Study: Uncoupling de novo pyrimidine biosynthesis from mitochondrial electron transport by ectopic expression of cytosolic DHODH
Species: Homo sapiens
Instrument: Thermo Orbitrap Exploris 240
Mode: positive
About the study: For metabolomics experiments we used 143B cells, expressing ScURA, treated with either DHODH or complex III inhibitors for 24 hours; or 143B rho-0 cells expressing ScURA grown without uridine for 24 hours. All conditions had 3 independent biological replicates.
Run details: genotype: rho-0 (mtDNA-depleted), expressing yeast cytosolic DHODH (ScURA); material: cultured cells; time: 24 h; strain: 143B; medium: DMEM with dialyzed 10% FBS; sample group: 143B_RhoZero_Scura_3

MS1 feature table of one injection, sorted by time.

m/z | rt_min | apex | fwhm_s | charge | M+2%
411.918 | 12.86 | 6.7e4 | 134 | - | -
212.089 | 12.91 | 9.5e4 | 23 | - | -
212.089 | 12.92 | 8.0e4 | 23 | - | -
574.827 | 12.92 | 7.9e4 | 154 | - | -
431.909 | 12.97 | 9.4e4 | 152 | - | -
239.967 | 12.98 | 1.1e5 | 164 | - | -
430.837 | 12.98 | 8.7e4 | 160 | - | -
397.993 | 13.00 | 1.2e5 | 119 | - | -
74.096 | 13.03 | 1.2e5 | 4 | - | -
286.213 | 13.03 | 6.6e4 | 201 | - | -
212.089 | 13.05 | 9.7e4 | 29 | - | -
742.810 | 13.05 | 6.2e4 | 105 | - | -
390.882 | 13.09 | 9.3e4 | 136 | - | -
255.945 | 13.14 | 1.8e5 | 171 | - | -
584.819 | 13.14 | 1.1e5 | 125 | - | -
428.276 | 13.14 | 9.4e4 | 197 | - | -
214.927 | 13.15 | 7.7e4 | 142 | - | -
606.802 | 13.20 | 7.5e4 | 134 | - | -
273.955 | 13.22 | 8.1e4 | 142 | - | -
315.942 | 13.23 | 1.4e5 | 175 | - | -
764.792 | 13.23 | 6.5e4 | 38 | - | -
880.828 | 13.25 | 8.2e4 | 96 | - | -
176.967 | 13.25 | 6.0e4 | 37 | - | -
212.098 | 13.30 | 2.4e5 | 4 | - | -
257.978 | 13.30 | 1.9e5 | 168 | - | -
296.971 | 13.30 | 6.6e4 | 143 | - | -
176.976 | 13.30 | 6.0e4 | 64 | - | -
409.853 | 13.31 | 1.0e5 | 142 | - | -
552.858 | 13.33 | 1.2e5 | 97 | - | -
222.029 | 13.33 | 9.7e4 | 114 | - | -
704.864 | 13.34 | 3.3e5 | 120 | - | -
552.845 | 13.34 | 1.1e5 | 118 | - | -
550.869 | 13.37 | 1.6e5 | 128 | - | -
102.128 | 13.37 | 1.0e5 | 269 | - | -
528.899 | 13.39 | 1.1e6 | 133 | - | -
240.152 | 13.40 | 6.6e4 | 379 | - | -
354.940 | 13.42 | 1.4e5 | 140 | - | -
376.894 | 13.42 | 7.6e4 | 99 | - | -
369.962 | 13.44 | 6.1e4 | 111 | - | -
374.905 | 13.45 | 1.2e5 | 156 | - | -
158.961 | 13.47 | 1.4e5 | 131 | - | -
585.817 | 13.47 | 8.5e4 | 83 | - | -
193.998 | 13.48 | 9.4e5 | 115 | - | -
353.939 | 13.48 | 1.3e5 | 136 | - | -
280.994 | 13.50 | 2.3e5 | 170 | - | -
393.920 | 13.50 | 9.4e4 | 123 | - | -
212.088 | 13.50 | 9.3e4 | 25 | - | -
566.845 | 13.51 | 1.2e5 | 132 | - | -
414.863 | 13.51 | 8.8e4 | 130 | - | -
392.915 | 13.53 | 1.2e5 | 148 | - | -
193.998 | 13.55 | 9.8e5 | 4 | - | -
284.197 | 13.55 | 6.5e5 | 224 | - | -
235.966 | 13.55 | 2.0e5 | 144 | - | -
87.092 | 13.56 | 7.1e4 | 126 | - | -
340.268 | 13.58 | 1.0e5 | 194 | - | -
574.840 | 13.59 | 9.4e4 | 96 | - | -
213.095 | 13.59 | 9.4e4 | 89 | - | -
726.847 | 13.61 | 3.6e5 | 132 | - | -
259.966 | 13.61 | 1.1e5 | 150 | - | -
289.237 | 13.62 | 7.0e4 | 338 | - | -
212.099 | 13.65 | 2.2e5 | 4 | - | -
588.827 | 13.65 | 9.6e4 | 101 | - | -
177.975 | 13.69 | 8.1e4 | 145 | - | -
139.123 | 13.72 | 1.8e5 | 180 | - | -
275.913 | 13.72 | 1.2e5 | 4 | - | -
285.200 | 13.72 | 1.1e5 | 167 | - | -
434.848 | 13.72 | 8.1e4 | 4 | - | -
168.069 | 13.72 | 7.9e4 | 8 | - | -
257.153 | 13.76 | 1.1e5 | 173 | - | -
111.092 | 13.78 | 7.9e4 | 158 | - | -
178.975 | 13.80 | 9.5e4 | 145 | - | -
193.998 | 13.83 | 1.0e6 | 33 | - | -
412.864 | 13.86 | 8.2e4 | 161 | - | -
290.944 | 13.87 | 7.1e4 | 155 | - | -
123.040 | 13.89 | 1.1e5 | 261 | - | -
572.851 | 13.94 | 9.9e4 | 148 | - | -
339.264 | 13.95 | 4.6e5 | 237 | - | -
390.891 | 13.95 | 6.4e4 | 156 | - | -
396.887 | 13.97 | 1.3e5 | 163 | - | -
212.089 | 13.98 | 1.2e5 | 21 | - | -
302.976 | 14.03 | 8.1e4 | 164 | - | -
213.095 | 14.03 | 7.5e4 | 21 | - | -
398.875 | 14.05 | 1.1e5 | 85 | - | -
452.819 | 14.05 | 6.2e4 | 19 | - | -
748.829 | 14.09 | 2.9e5 | 97 | - | -
412.873 | 14.09 | 8.7e4 | 83 | - | -
572.863 | 14.11 | 7.5e5 | 94 | - | -
770.811 | 14.15 | 1.9e5 | 26 | - | -
212.102 | 14.15 | 7.2e4 | 16 | - | -
212.099 | 14.17 | 1.9e5 | 5 | - | -
257.948 | 14.17 | 7.6e4 | 59 | - | -
610.810 | 14.17 | 6.7e4 | 53 | - | -
294.866 | 14.20 | 6.7e4 | 21 | - | -
594.845 | 14.22 | 5.7e5 | 16 | - | -
792.792 | 14.22 | 1.5e5 | 12 | - | -
420.857 | 14.22 | 9.9e4 | 26 | - | -
258.891 | 14.22 | 8.7e4 | 15 | - | -
616.827 | 14.23 | 4.0e5 | 8 | - | -
814.774 | 14.23 | 1.2e5 | 8 | - | -
340.894 | 14.23 | 7.4e4 | 10 | - | -
836.757 | 14.23 | 6.8e4 | 8 | - | -
128.954 | 14.25 | 1.1e6 | 5 | - | -
440.863 | 14.25 | 8.8e5 | 8 | - | -
638.810 | 14.25 | 3.2e5 | 7 | - | -
660.792 | 14.25 | 2.8e5 | 7 | - | -
202.925 | 14.25 | 7.7e4 | 12 | - | -
362.876 | 14.25 | 6.9e4 | 7 | - | -
858.738 | 14.25 | 6.2e4 | 6 | - | -
316.847 | 14.25 | 6.1e4 | 9 | - | -
462.845 | 14.26 | 7.3e5 | 8 | - | -
682.774 | 14.26 | 2.0e5 | 6 | - | -
766.756 | 14.26 | 8.7e4 | 5 | - | -
234.918 | 14.28 | 1.0e6 | 4 | - | -
484.827 | 14.28 | 3.7e5 | 7 | - | -
546.828 | 14.28 | 2.7e5 | 6 | - | -
568.809 | 14.28 | 2.1e5 | 6 | - | -
714.792 | 14.28 | 7.0e4 | 5 | - | -
322.890 | 14.28 | 6.0e4 | 8 | - | -
286.881 | 14.30 | 9.1e5 | 8 | - | -
326.874 | 14.30 | 5.9e5 | 7 | - | -
348.882 | 14.30 | 3.0e5 | 8 | - | -
590.792 | 14.30 | 1.4e5 | 7 | - | -
578.847 | 14.30 | 1.3e5 | 7 | - | -
630.810 | 14.30 | 1.3e5 | 5 | - | -
652.793 | 14.30 | 9.3e4 | 7 | - | -
736.774 | 14.30 | 8.2e4 | 6 | - | -
506.809 | 14.30 | 6.3e4 | 6 | - | -
392.845 | 14.31 | 3.4e5 | 8 | - | -
370.863 | 14.31 | 3.3e5 | 7 | - | -
454.846 | 14.31 | 2.6e5 | 7 | - | -
538.828 | 14.31 | 2.0e5 | 16 | - | -
516.846 | 14.31 | 2.0e5 | 7 | - | -
560.810 | 14.31 | 1.6e5 | 7 | - | -
476.828 | 14.31 | 1.5e5 | 7 | - | -
684.811 | 14.33 | 1.7e5 | 8 | - | -
706.793 | 14.33 | 1.3e5 | 7 | - | -
666.775 | 14.33 | 1.1e5 | 8 | - | -
790.775 | 14.33 | 1.1e5 | 6 | - | -
728.775 | 14.33 | 7.4e4 | 5 | - | -
768.794 | 14.33 | 6.7e4 | 13 | - | -
240.144 | 14.34 | 1.3e5 | 29 | - | -
711.812 | 14.34 | 7.0e4 | 4 | - | -
753.803 | 14.34 | 7.0e4 | 11 | - | -
795.794 | 14.36 | 8.4e4 | 7 | - | -
848.776 | 14.36 | 6.4e4 | 4 | - | -
764.794 | 14.37 | 7.1e4 | 7 | - | -
74.098 | 14.37 | 6.7e4 | 7 | - | -
158.165 | 14.40 | 2.2e5 | 21 | - | -
89.107 | 14.40 | 6.3e4 | 16 | - | -
274.900 | 14.44 | 1.3e5 | 4 | - | -
296.051 | 14.44 | 1.0e5 | 4 | - | -
264.253 | 14.45 | 7.6e4 | 19 | - | -
308.886 | 14.45 | 7.6e4 | 6 | - | -
268.893 | 14.45 | 6.8e4 | 14 | - | -
158.154 | 14.45 | 6.3e4 | 7 | - | -
304.892 | 14.47 | 1.5e5 | 19 | - | -
261.121 | 14.47 | 1.5e5 | 29 | - | -
256.059 | 14.47 | 7.8e4 | 21 | - | -
261.131 | 14.48 | 1.9e5 | 24 | - | -
340.866 | 14.48 | 1.7e5 | 18 | - | -
708.314 | 14.48 | 1.6e5 | 12 | - | -
215.089 | 14.48 | 1.2e5 | 20 | - | -
63.428 | 14.50 | 1.6e5 | 6 | - | -
62.983 | 14.50 | 1.3e5 | 6 | - | -
332.869 | 14.50 | 1.1e5 | 6 | - | -
815.749 | 14.50 | 1.1e5 | 12 | - | -
235.080 | 14.50 | 9.9e4 | 21 | - | -
634.820 | 14.51 | 4.1e5 | 13 | - | -
854.296 | 14.51 | 2.1e5 | 11 | - | -
128.948 | 14.51 | 2.1e5 | 11 | - | -
166.975 | 14.51 | 1.6e5 | 17 | - | -
644.793 | 14.51 | 1.5e5 | 14 | - | -
62.980 | 14.51 | 1.5e5 | 7 | - | -
695.852 | 14.51 | 1.4e5 | 13 | - | -
784.736 | 14.51 | 1.2e5 | 15 | - | -
582.340 | 14.51 | 1.1e5 | 9 | - | -
706.793 | 14.51 | 1.1e5 | 16 | - | -
215.125 | 14.51 | 7.8e4 | 8 | - | -
128.950 | 14.53 | 8.7e5 | 7 | - | -
727.821 | 14.53 | 8.4e5 | 14 | - | -
130.958 | 14.53 | 7.7e5 | 17 | - | -
274.918 | 14.53 | 5.4e5 | 13 | - | -
550.838 | 14.53 | 3.3e5 | 12 | - | -
833.785 | 14.53 | 3.1e5 | 12 | - | -
274.936 | 14.53 | 3.0e5 | 18 | - | -
583.811 | 14.53 | 2.0e5 | 12 | - | -
442.875 | 14.53 | 1.7e5 | 13 | - | -
625.803 | 14.53 | 1.6e5 | 14 | - | -
292.877 | 14.53 | 1.4e5 | 16 | - | -
855.767 | 14.53 | 1.4e5 | 16 | - | -
873.803 | 14.53 | 1.3e5 | 12 | - | -
234.904 | 14.53 | 1.1e5 | 13 | - | -
296.913 | 14.53 | 1.0e5 | 7 | - | -
600.829 | 14.53 | 1.0e5 | 19 | - | -
638.798 | 14.53 | 9.7e4 | 13 | - | -
446.826 | 14.53 | 9.4e4 | 7 | - | -
803.288 | 14.53 | 9.0e4 | 7 | - | -
119.070 | 14.53 | 8.9e4 | 24 | - | -
162.929 | 14.53 | 7.8e4 | 13 | - | -
614.795 | 14.53 | 7.5e4 | 6 | - | -
